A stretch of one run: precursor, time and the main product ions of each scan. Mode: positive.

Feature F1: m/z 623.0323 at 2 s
s (>33%): 540.011; 623.029 | m (8-33%): 393.969; 558.010

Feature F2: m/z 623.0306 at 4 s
s (>33%): 455.993; 540.003; 623.029 | m (8-33%): 415.966; 476.012

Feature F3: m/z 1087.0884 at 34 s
s (>33%): 922.009 | m (8-33%): 166.086; 923.009 | w (<8%): 147.111; 924.014

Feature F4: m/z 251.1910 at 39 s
s (>33%): 84.085; 120.083; 129.105 | m (8-33%): 110.073; 130.104; 136.079; 166.089; 197.163 | w (<8%): 86.100; 103.059; 121.085; 131.055; 147.120; 175.125; 198.168; 227.115; 228.110; 243.166

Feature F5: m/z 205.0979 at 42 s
s (>33%): 115.057; 117.060; 118.068; 142.067; 143.075 | m (8-33%): 91.058; 116.057; 130.068; 132.083; 144.082; 146.062 | w (<8%): 90.045; 92.061; 103.057; 119.071; 131.073; 134.066; 140.053; 141.058; 145.083; 170.062

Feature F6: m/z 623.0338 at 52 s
s (>33%): 393.974; 475.998; 477.986; 540.002; 623.031 | m (8-33%): 110.075; 558.014

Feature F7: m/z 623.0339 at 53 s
s (>33%): 477.983; 540.002; 558.018; 623.033 | m (8-33%): 415.966

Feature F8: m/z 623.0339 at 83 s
s (>33%): 477.991; 540.012; 623.027 | m (8-33%): 166.091; 238.085; 254.933; 336.956; 348.083; 352.829; 373.980; 393.993; 410.938; 413.974; 414.949; 414.975; 420.879; 429.989; 463.868; 475.998; 478.960; 483.262; 517.923; 541.016; 558.013; 559.013 | w (<8%): 392.767; 418.006; 540.121

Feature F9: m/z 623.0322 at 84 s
s (>33%): 540.007; 623.028 | m (8-33%): 164.924; 185.010; 188.072; 207.977; 270.916; 300.850; 311.126; 311.953; 316.997; 351.958; 352.018; 393.982; 415.978; 417.954; 425.662; 455.984; 457.970; 462.756; 477.988; 482.862; 486.169; 495.990; 539.634; 541.038; 559.030; 588.839

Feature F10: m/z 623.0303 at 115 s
s (>33%): 540.002; 623.028 | m (8-33%): 148.001; 185.043; 201.030; 227.926; 245.937; 269.943; 294.870; 309.948; 310.929; 354.932; 393.971; 401.015; 414.841; 415.956; 435.031; 451.064; 457.982; 475.993; 476.942; 477.000; 477.987; 479.096; 537.217; 538.980; 541.029; 558.014

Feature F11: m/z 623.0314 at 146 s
s (>33%): 540.006; 558.012; 623.031 | m (8-33%): 191.959; 201.985; 249.987; 280.893; 331.965; 351.955; 371.870; 374.022; 390.222; 393.964; 416.954; 420.992; 428.967; 435.985; 447.219; 448.973; 455.968; 460.000; 475.997; 477.997; 523.282; 536.603; 539.929; 541.006; 559.031

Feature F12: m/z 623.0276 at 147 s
s (>33%): 540.002; 558.011; 623.028 | m (8-33%): 124.943; 181.082; 226.021; 263.951; 265.127; 288.920; 289.954; 290.005; 296.884; 300.835; 331.950; 349.968; 365.143; 376.190; 383.708; 389.028; 408.952; 455.981; 457.998; 477.993; 479.014; 514.848; 517.806; 525.261; 561.092

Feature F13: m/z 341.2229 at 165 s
s (>33%): 110.073; 185.128; 274.213; 280.161 | m (8-33%): 91.059; 120.083; 124.043; 129.106; 136.078; 153.056; 167.092; 183.069; 191.115; 201.122; 225.121; 227.109; 227.132; 228.212; 233.099; 235.119; 236.171; 249.143; 276.169; 277.142; 281.164; 297.191; 315.202; 326.189

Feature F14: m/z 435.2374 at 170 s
s (>33%): 203.102; 231.100; 244.165 | m (8-33%): 86.100; 102.056; 110.075; 120.084; 129.105; 140.073; 141.064; 147.120; 161.092; 168.066; 183.149; 199.107; 204.104; 209.091; 211.146; 232.102; 245.171; 267.078; 282.183; 285.173; 302.132; 308.173; 325.178; 396.223; 433.219

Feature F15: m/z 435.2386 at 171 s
s (>33%): 203.104; 231.098; 244.168 | m (8-33%): 85.047; 129.103; 140.075; 141.076; 155.095; 159.090; 168.063; 173.094; 183.149; 185.094; 201.085; 201.122; 204.108; 211.141; 215.116; 219.146; 232.103; 284.118; 325.181; 341.186; 358.217; 396.217; 397.212; 417.224; 433.201

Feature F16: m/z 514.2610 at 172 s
s (>33%): 229.154 | m (8-33%): 102.061; 110.073; 127.048; 127.087; 136.074; 139.090; 166.089; 172.071; 183.149; 185.102; 188.054; 206.055; 217.078; 229.115; 231.103; 240.136; 245.092; 247.133; 252.056; 269.086; 269.115; 286.114; 317.108; 331.198; 334.695; 437.718; 480.220

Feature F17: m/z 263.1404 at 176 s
s (>33%): 103.056; 120.082 | m (8-33%): 84.086; 91.059; 118.069; 119.072; 121.085; 130.068; 146.063 | w (<8%): 85.064; 85.087; 96.084; 98.063; 109.994; 110.075; 121.918; 122.089; 136.076; 140.082; 141.050; 144.080; 152.147; 159.100; 176.076; 180.083; 206.151; 243.029; 253.078

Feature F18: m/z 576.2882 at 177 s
s (>33%): 348.164; 576.286 | m (8-33%): 110.076; 129.104; 215.134; 216.142; 229.151; 230.072; 258.144; 269.172; 299.129; 300.153; 315.171; 320.169; 321.180; 330.143; 345.197; 370.205; 382.680; 425.220; 463.188; 471.235; 528.621; 531.990; 564.324; 568.796; 573.786; 574.304

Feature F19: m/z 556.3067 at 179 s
s (>33%): 129.104; 136.075; 230.113; 231.116 | m (8-33%): 110.074; 112.091; 120.082; 133.060; 143.118; 155.122; 166.089; 185.093; 203.065; 203.103; 211.141; 212.100; 214.120; 227.120; 229.121; 242.118; 251.101; 297.158; 311.171; 343.202; 450.197; 458.315; 518.809; 522.806

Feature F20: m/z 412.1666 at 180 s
s (>33%): 129.103; 201.122 | m (8-33%): 104.056; 110.073; 112.092; 120.084; 130.065; 145.099; 147.111; 148.118; 157.106; 159.089; 170.059; 171.067; 182.079; 189.095; 190.071; 202.125; 217.080; 229.154; 251.108; 269.125; 275.120; 294.179; 312.155; 354.181; 365.195; 373.196

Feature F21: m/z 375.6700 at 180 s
s (>33%): 129.105 | m (8-33%): 84.084; 104.056; 110.076; 111.077; 120.085; 132.107; 139.089; 141.071; 160.116; 177.172; 185.057; 187.108; 197.135; 201.122; 209.093; 222.121; 226.082; 226.119; 233.115; 237.089; 240.134; 249.100; 253.136; 260.203; 268.088; 287.096; 314.204

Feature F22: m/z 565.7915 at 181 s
s (>33%): 565.793 | m (8-33%): 129.102; 173.093; 182.082; 208.019; 216.102; 226.121; 229.151; 230.079; 239.112; 251.113; 259.114; 260.198; 279.130; 298.176; 329.142; 330.179; 342.149; 400.177; 400.281; 460.531; 500.520; 550.217; 556.776; 557.269; 562.613; 563.291; 564.270

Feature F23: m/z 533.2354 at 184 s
s (>33%): 533.231 | m (8-33%): 110.074; 129.118; 130.109; 136.081; 147.079; 159.096; 166.086; 173.092; 186.091; 186.127; 201.124; 203.063; 233.107; 247.109; 263.148; 288.152; 301.107; 304.129; 338.681; 351.204; 390.128; 390.178; 400.177; 511.261; 513.227; 531.267; 531.351

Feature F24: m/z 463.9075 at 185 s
s (>33%): 110.075; 120.083; 215.141 | m (8-33%): 86.100; 93.051; 102.058; 115.090; 129.104; 132.108; 136.078; 157.061; 199.071; 201.122; 216.100; 221.104; 227.102; 240.119; 249.100; 265.155; 267.103; 305.136; 352.195; 354.168; 356.142; 378.140; 396.151; 424.146; 454.245

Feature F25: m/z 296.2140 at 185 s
s (>33%): 86.101; 98.100; 113.061; 116.073; 120.082; 129.105; 156.141; 157.110; 158.118; 256.187; 296.214 | m (8-33%): 79.058; 84.083; 100.080; 116.110; 123.080; 130.067; 141.097; 142.124; 151.111; 159.121; 170.061; 174.145; 185.102; 189.127; 207.135; 238.171; 242.200

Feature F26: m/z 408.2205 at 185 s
s (>33%): 129.103; 201.124; 386.180 | m (8-33%): 84.047; 86.099; 102.059; 107.049; 110.075; 132.105; 136.078; 143.122; 155.120; 156.101; 159.112; 165.055; 182.082; 183.117; 189.122; 197.129; 200.143; 215.140; 227.127; 229.115; 235.120; 272.137; 341.158; 358.190; 369.155

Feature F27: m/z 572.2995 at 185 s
s (>33%): 129.105; 159.090; 169.098; 187.109; 203.101; 212.099; 229.114; 229.157; 243.133; 313.187; 344.201; 389.184; 442.233; 455.718; 458.226; 464.720; 472.736; 507.273; 512.284; 543.268; 570.265 | m (8-33%): 120.083; 230.122; 242.109; 357.208; 569.293; 569.381; 570.390

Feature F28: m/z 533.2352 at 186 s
s (>33%): 533.234 | m (8-33%): 102.059; 110.074; 116.071; 120.084; 129.105; 132.105; 136.077; 143.119; 146.066; 148.062; 166.085; 167.081; 173.132; 201.127; 215.142; 217.080; 224.135; 229.156; 231.099; 244.093; 247.109; 248.115; 351.202; 396.191; 401.221; 471.241; 531.344

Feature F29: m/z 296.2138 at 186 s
s (>33%): 98.099; 116.073; 116.109; 120.084; 158.120; 179.146; 296.213 | m (8-33%): 95.088; 113.063; 114.094; 121.104; 123.122; 129.104; 138.133; 141.129; 151.080; 156.140; 168.137; 169.126; 174.150; 180.145; 186.150; 198.188; 225.150; 238.178; 256.195; 274.202; 284.220

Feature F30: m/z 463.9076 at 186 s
s (>33%): 110.074; 215.140 | m (8-33%): 86.100; 104.055; 120.082; 136.078; 157.063; 159.092; 199.107; 201.124; 203.099; 207.113; 216.143; 245.095; 249.104; 263.139; 265.155; 267.112; 286.143; 349.149; 352.201; 354.169; 354.668; 356.145; 396.150; 424.139; 454.240; 461.758

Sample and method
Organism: Homo sapiens
Acquired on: maXis
Material: sputum
Method: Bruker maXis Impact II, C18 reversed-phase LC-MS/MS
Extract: ethyl acetate and methanol
Clinical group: cystic fibrosis
Project: Longitudinal CF Sputum Samples
